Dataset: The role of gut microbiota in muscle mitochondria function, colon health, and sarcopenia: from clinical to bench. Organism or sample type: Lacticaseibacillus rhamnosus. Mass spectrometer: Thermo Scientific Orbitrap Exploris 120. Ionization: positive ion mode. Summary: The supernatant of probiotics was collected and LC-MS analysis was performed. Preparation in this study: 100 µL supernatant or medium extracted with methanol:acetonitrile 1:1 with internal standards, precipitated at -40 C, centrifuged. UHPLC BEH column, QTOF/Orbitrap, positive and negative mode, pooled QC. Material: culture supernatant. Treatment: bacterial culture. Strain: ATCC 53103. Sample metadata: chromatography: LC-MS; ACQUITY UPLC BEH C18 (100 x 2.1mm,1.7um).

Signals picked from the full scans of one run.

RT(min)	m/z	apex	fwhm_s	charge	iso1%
3.99	413.2	1.0e6	4	-	-
3.99	511.2	8.8e5	10	-	-
3.99	646.3	7.1e5	3	-	-
3.99	670.3	6.4e5	5	-	-
3.99	751.3	6.1e5	3	-	-
3.99	665.3	6.0e5	5	-	-
3.99	690.3	5.8e5	8	-	-
3.99	461.2	5.7e5	3	-	-
3.99	601.8	5.6e5	3	-	-
3.99	692.3	5.0e5	5	-	-
4.00	343.2	5.9e6	3	1	13
4.00	248.1	2.1e6	4	-	-
4.00	723.9	1.8e6	4	-	-
4.00	714.9	1.5e6	3	-	-
4.00	725.8	1.4e6	4	1	39
4.00	301.1	1.2e6	6	-	-
4.00	726.3	1.2e6	5	-	-
4.00	715.4	1.1e6	4	-	-
4.00	609.8	9.1e5	3	-	-
4.00	862.4	9.0e5	3	-	-
4.00	684.3	8.6e5	3	1	36
4.00	479.3	8.0e5	8	-	-
4.00	861.9	7.7e5	5	1	59
4.00	664.8	6.4e5	5	1	38
4.00	890.4	5.7e5	5	-	-
4.00	853.4	5.4e5	5	-	-
4.00	691.3	5.1e5	5	-	-
4.00	864.9	5.0e5	3	-	-
4.01	272.1	5.5e6	3	-	-
4.01	545.3	3.1e6	5	-	-
4.01	935.5	1.8e6	3	1	50
4.01	442.2	1.8e6	3	1	18
4.01	868.4	1.7e6	3	1	47
4.01	274.1	1.7e6	3	-	-
4.01	599.3	1.2e6	7	-	-
4.01	551.3	9.5e5	4	-	-
4.01	398.2	8.9e5	4	-	-
4.01	957.4	8.9e5	4	1	59
4.01	486.2	8.2e5	3	-	-
4.01	320.1	7.1e5	4	-	-
